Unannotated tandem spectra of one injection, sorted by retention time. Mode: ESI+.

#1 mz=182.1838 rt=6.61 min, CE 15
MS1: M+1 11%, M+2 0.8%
Mass: 95.0514,98.9691,100.1038,112.0773,123.0868,137.0637,137.1011,140.0342,182.1808,182.1852
Abundance: 9,15,66,10,16,15,61,20,100,25

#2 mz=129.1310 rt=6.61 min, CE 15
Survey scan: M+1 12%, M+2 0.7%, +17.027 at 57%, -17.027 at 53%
Mass: 112.1025,113.1081,116.0490,129.1294
Abundance: 100,38,33,33

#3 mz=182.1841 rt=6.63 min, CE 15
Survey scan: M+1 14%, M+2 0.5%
Mass: 58.0349,82.9917,83.0775,84.0799,96.0611,98.9659,100.0996,100.1042,158.0849,165.0946,182.1849
Abundance: 10,10,23,9,9,8,11,11,12,10,100

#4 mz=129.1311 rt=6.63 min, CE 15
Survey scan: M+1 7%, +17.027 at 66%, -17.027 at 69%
Mass: 75.0899,84.0727,112.1040,129.1302
Abundance: 58,100,13,19

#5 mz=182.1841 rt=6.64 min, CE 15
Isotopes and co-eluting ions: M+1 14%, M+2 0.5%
Mass: 83.0777,89.1241,100.1031,110.0607,125.0980,137.0984,138.0997,140.1362,165.0944,165.1024,182.1847
Abundance: 21,5,7,13,16,6,9,10,26,4,100

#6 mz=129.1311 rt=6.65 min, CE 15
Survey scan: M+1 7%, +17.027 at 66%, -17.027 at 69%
Mass: 80.7186,84.0739,112.1040,113.1064
Abundance: 37,100,83,50

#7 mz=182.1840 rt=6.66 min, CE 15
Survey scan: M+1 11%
Mass: 55.0454,96.0571,98.9659,98.9702,100.1042,101.1083,107.0452,110.0664,137.1007,172.8295,182.1829
Abundance: 4,4,10,4,5,19,7,3,16,12,100

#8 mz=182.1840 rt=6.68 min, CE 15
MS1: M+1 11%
Mass: 83.0773,98.9679,100.1039,106.0571,158.8443,165.0997,182.1828
Abundance: 8,15,79,8,8,10,100

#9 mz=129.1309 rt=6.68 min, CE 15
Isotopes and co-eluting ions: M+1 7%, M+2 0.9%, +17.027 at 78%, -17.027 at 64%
Mass: 85.0749,112.1040,113.1060,129.1339
Abundance: 33,100,44,13

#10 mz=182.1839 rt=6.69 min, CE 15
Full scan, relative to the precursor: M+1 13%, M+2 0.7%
Mass: 55.0461,82.9922,83.0801,95.0526,98.9534,98.9568,98.9659,100.1026,120.0376,137.0990,138.0975,142.0281,165.0923,182.1840
Abundance: 3,4,3,8,5,4,10,5,3,9,12,6,5,100

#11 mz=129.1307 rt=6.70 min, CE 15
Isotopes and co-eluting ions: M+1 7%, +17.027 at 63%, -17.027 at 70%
Mass: 112.1038
Abundance: 100

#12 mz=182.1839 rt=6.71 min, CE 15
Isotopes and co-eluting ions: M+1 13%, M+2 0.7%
Mass: 83.0789,84.0829,95.0520,96.0586,100.1004,100.1041,135.0837,137.1014,168.0847,182.1836
Abundance: 8,27,21,9,12,50,19,10,15,100

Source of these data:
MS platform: Waters SYNAPT G2-S
